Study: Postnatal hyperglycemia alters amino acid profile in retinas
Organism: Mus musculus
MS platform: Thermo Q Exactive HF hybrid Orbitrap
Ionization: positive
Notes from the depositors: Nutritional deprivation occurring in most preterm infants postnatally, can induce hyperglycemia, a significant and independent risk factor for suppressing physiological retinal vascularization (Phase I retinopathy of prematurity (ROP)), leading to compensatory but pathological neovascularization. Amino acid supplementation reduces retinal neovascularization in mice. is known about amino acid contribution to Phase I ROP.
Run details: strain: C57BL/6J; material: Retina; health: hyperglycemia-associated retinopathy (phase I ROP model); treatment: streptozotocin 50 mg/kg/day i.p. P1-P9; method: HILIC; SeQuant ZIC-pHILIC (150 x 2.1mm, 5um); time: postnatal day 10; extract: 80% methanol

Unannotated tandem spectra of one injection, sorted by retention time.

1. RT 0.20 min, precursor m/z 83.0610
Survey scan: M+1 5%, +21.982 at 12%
83.061:100
56.050:11
61.480:11
51.457:9
55.775:9

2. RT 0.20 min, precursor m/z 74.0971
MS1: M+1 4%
74.097:100
57.045:5
57.071:3
56.050:2

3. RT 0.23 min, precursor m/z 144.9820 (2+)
121.966:100
62.930:73
144.982:40
103.956:4
100.531:3
52.006:3
65.818:2

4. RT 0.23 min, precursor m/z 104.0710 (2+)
87.045:100
86.061:35
69.034:32
58.066:19
104.071:13
60.082:11
57.034:7
89.511:5
52.257:4
89.933:4

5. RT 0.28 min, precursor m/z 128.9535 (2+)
128.954:100
62.983:25
67.814:7
61.975:6
58.257:5
135.427:5

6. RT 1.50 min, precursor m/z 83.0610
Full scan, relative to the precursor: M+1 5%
83.061:100
51.291:34
55.094:30
78.282:30
66.692:27

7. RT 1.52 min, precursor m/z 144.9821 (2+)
121.966:100
62.930:58
144.982:11
103.956:3
79.809:2
141.857:2
100.669:2

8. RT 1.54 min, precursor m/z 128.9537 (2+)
128.954:100
62.983:35
100.528:6
111.057:6
72.854:6
52.114:5
107.702:5
85.475:5
73.024:5
75.580:5
80.013:5
52.701:4

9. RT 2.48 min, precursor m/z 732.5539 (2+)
184.073:100
732.554:73
86.097:30
125.000:20
98.985:13
71.074:10
60.082:6
104.107:3

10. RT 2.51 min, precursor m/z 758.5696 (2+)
184.073:100
758.569:68
86.097:29
125.000:19
98.985:12
71.074:9
60.081:5
104.107:2

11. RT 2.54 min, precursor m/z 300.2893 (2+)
62.061:100
300.290:62
283.263:14
57.071:8
95.086:3
71.086:3
282.279:3
81.070:3
67.055:3

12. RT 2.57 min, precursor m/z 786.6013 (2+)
184.073:100
786.601:74
86.097:26
125.000:20
98.985:11
71.074:9
60.082:5
104.107:2

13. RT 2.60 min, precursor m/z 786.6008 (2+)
184.073:100
786.601:75
86.097:29
125.000:22
98.985:13
71.074:9
60.082:6
212.208:5
104.107:2

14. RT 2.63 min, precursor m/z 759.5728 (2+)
184.073:100
759.573:77
86.097:27
125.000:18
185.077:13
98.985:11
71.074:9
60.081:6
213.412:6
87.100:4
104.107:2

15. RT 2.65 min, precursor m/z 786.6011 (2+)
184.073:100
786.601:74
86.097:28
125.000:19
98.985:11
71.074:9
60.082:6
104.107:2

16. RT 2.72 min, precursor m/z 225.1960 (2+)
225.196:100
100.113:20
55.055:10
61.040:9
83.086:5
215.085:4
143.118:2
157.079:1
81.071:1
186.935:1
57.071:1
53.998:1
202.446:1
132.064:1
173.199:1
60.134:1
134.312:1
129.668:1

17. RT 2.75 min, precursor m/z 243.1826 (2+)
243.183:100
102.092:83
302.196:45
193.139:42
123.117:28
81.071:20
214.597:19
84.081:17
62.061:12
57.071:10
345.238:10
424.306:9
58.066:6
214.572:5
202.108:5
173.123:5
79.055:5
215.152:5

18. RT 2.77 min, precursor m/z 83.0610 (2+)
83.061:100
55.055:64
62.657:56
77.994:36

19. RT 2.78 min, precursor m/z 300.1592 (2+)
62.061:100
300.160:49
213.091:47
88.076:34
91.055:18
283.263:13
119.049:11
57.071:8
71.086:3
282.279:3
152.062:3
95.086:3
67.055:3
81.071:2
213.183:2
65.039:2
165.070:2
85.102:2

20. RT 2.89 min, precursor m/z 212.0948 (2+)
212.095:100
58.066:7
72.082:5
90.092:4
123.011:3
59.050:2
168.069:1
88.076:1
219.505:1
70.066:1

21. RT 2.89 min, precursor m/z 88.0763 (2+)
88.076:100
70.066:34
72.999:12
56.050:4
59.991:3
96.695:2
63.018:2
55.657:2
54.552:2
62.424:2
108.818:2
103.827:2
76.622:2
67.160:1
51.631:1

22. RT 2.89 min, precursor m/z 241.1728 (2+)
241.174:100
128.016:60
223.089:59
127.012:58
210.058:55
100.113:39
182.063:33
55.055:14
83.086:11
209.057:10
77.017:6
216.326:5
216.353:5
155.081:5
166.031:5
129.066:5
181.060:5
130.074:4

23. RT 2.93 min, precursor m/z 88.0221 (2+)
88.022:100
70.066:71
72.999:34
56.050:9
59.991:6
64.393:2
68.050:2
102.348:2
77.789:2
94.987:2

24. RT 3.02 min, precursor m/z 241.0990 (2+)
241.100:100
128.016:39
127.012:38
223.089:35
210.057:34
182.063:19
209.054:5
181.059:4
166.031:4
100.113:4
214.651:3
129.065:3
130.073:3
192.047:2
155.027:2
155.081:2
117.065:2
67.055:2

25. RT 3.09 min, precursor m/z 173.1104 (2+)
173.111:100
100.113:36
55.055:28
74.007:24
83.086:23
91.033:16
142.067:3
88.359:3
62.660:3
74.049:3
56.550:2
116.053:2
59.248:2
79.630:2
90.075:2
61.088:2

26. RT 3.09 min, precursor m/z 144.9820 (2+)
121.966:100
62.930:55
144.982:12
88.022:6
131.906:3
95.164:3
55.036:2

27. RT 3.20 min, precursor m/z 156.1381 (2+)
58.066:100
156.138:25
83.050:6

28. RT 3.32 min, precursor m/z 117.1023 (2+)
74.097:100
100.076:61
72.045:56
117.102:34
59.050:4
78.298:3
94.950:3
75.748:3
96.074:3

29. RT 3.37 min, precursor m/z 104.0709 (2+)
86.061:100
104.071:49
53.269:36
57.034:33
115.406:33
113.299:32
85.376:28
115.929:28
65.189:26

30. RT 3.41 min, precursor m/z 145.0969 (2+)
88.076:100
121.966:25
62.930:16
70.066:15
145.097:7
68.098:3
58.029:3
80.276:3
120.038:3
50.768:3
56.710:3

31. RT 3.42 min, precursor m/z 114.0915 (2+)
114.092:100
79.055:13
69.071:10
96.081:7
97.065:3
55.055:3
90.178:2
88.572:2
88.394:2
93.637:2
63.873:1

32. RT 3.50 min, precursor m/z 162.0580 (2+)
58.066:100
145.032:88
58.996:57
162.058:42
116.053:34
73.011:20
86.991:20
99.027:16
105.001:14
55.019:12
76.022:9
137.831:4
133.843:3
73.814:3
80.889:3
114.587:3
64.777:3
70.749:3

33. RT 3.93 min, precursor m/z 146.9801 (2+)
123.965:100
64.928:60
146.980:10
51.292:5
105.954:5
165.425:4
92.282:4

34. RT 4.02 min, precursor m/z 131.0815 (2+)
88.076:100
70.066:24
131.082:7
114.055:4
70.029:3
88.321:2
62.657:2
52.577:2

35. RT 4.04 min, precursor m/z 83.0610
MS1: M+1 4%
83.061:100
66.044:28
72.097:28
58.361:25

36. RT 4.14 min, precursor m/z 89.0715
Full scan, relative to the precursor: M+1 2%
72.045:100
89.072:9

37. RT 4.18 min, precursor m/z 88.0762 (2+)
88.076:100
70.066:35
55.323:1
59.610:1
62.224:1
72.417:1

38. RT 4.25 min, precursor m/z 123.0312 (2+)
80.050:100
96.045:20
78.035:12
106.029:5
53.039:3

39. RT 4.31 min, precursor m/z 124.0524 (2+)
81.053:100
80.050:26
97.048:22
79.038:9
96.045:7
107.033:4
54.043:4
78.035:3

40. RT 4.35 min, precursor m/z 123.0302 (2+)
80.050:100
96.045:20
78.035:13
106.029:5
53.039:4

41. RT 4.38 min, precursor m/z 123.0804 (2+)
80.050:100
96.045:20
78.035:13
106.029:5
53.039:4

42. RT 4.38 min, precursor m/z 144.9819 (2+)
121.966:100
62.930:52
144.982:13
100.527:3
123.657:3
103.957:3
85.961:2
57.511:2
68.712:2
81.849:2
91.477:2
72.967:2

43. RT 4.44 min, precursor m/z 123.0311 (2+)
80.050:100
96.045:21
78.035:13
106.029:5
53.039:3

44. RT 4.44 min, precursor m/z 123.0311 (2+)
80.050:100
96.045:20
78.035:13
106.029:5
53.039:3

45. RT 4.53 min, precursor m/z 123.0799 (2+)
80.050:100
96.045:20
78.035:13
106.029:5
53.039:3

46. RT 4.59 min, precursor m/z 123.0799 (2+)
80.050:100
96.045:20
78.035:12
106.029:5
53.039:3

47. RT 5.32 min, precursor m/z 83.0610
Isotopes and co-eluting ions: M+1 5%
83.061:100
50.784:33
52.370:32
56.046:30
76.367:29

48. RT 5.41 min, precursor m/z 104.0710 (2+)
86.060:100
104.071:48
57.034:42
53.565:24
61.359:24
80.418:24
62.657:22
51.873:22
117.120:21
52.435:21
64.382:21

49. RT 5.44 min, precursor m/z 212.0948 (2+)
212.095:100
58.066:7
72.082:5
90.092:4
123.011:3
215.490:2
88.076:1
59.050:1
168.069:1

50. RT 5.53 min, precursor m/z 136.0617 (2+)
136.062:100
119.035:10
94.040:2
91.055:2
92.025:2
141.039:1
133.841:1
64.115:1
73.910:1
51.543:1

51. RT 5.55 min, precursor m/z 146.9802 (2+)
123.965:100
64.928:58
146.980:11
157.072:7
140.021:6
143.262:6
124.259:5
134.593:5
126.441:5
56.548:5
81.985:5
93.090:5
99.741:5

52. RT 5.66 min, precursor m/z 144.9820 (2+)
121.966:100
62.930:56
144.982:9
103.956:4
133.842:3
163.130:3
74.894:3
64.781:2
83.796:2
118.087:2
51.794:2
50.592:2

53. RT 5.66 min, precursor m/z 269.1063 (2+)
136.062:100
137.066:86
269.107:55
119.036:4
120.040:4

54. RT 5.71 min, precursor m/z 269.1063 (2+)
136.062:100
137.066:84
269.107:59
119.035:4
120.040:3

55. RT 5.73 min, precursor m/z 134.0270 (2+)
88.022:100
134.027:17
58.996:14
86.991:5
105.001:3
61.011:3
118.304:2

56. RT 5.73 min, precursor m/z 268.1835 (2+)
136.062:100
119.036:3

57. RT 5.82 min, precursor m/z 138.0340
91.026:100
138.034:20
61.002:13
90.001:3
133.837:2

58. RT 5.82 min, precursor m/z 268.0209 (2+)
136.062:100
119.035:4

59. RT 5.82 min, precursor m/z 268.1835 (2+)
136.062:100
119.036:5

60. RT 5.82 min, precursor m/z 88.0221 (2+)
88.022:100
58.996:46
61.011:18
70.066:5
100.530:4
105.018:3
56.548:3
77.329:3
54.126:3
71.726:3

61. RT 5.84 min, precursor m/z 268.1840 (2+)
136.062:100
119.036:4

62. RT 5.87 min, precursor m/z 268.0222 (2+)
136.062:100
119.035:4

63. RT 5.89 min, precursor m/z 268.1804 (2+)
136.062:100
119.036:4

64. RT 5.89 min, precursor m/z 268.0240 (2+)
136.062:100
119.036:5

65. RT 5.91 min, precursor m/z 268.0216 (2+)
136.062:100
119.036:4

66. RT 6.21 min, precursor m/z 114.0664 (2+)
114.067:100
86.072:19
53.692:3
91.837:3
104.417:3
82.209:3

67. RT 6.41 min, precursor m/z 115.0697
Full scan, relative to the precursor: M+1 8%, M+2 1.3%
115.070:100
87.075:11
68.886:4
108.004:4

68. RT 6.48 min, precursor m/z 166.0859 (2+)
120.081:100
103.055:18
149.046:13
124.051:6
131.049:3
93.071:3
79.055:2

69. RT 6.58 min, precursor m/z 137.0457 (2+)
137.046:100
119.036:12
110.035:10
94.041:5
82.041:3
55.030:2
67.030:1
92.025:1
99.127:1
107.976:1
68.411:1
129.099:1
141.577:1
105.674:1
88.723:1
124.761:1
111.487:1

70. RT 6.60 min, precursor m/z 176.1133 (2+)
129.105:100
111.082:19
176.114:7
84.045:7
130.086:4
130.050:3
100.094:3
140.079:3
98.078:2
85.075:2

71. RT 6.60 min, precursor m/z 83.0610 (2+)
83.061:100
60.483:46
62.657:45
56.549:42
88.356:42
61.723:37

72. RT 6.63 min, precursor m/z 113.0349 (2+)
113.035:100
70.029:57
96.009:37
95.025:4
70.066:4
88.356:3
71.133:3
115.405:2
100.530:2

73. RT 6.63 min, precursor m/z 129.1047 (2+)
129.105:100
111.081:40
100.094:7
98.078:6
101.070:6
57.053:2
83.060:2
91.083:2
67.727:2
107.815:2
51.291:2

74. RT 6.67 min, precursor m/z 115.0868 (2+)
70.066:100
115.087:14
97.076:6
109.468:2
62.636:2
56.550:2
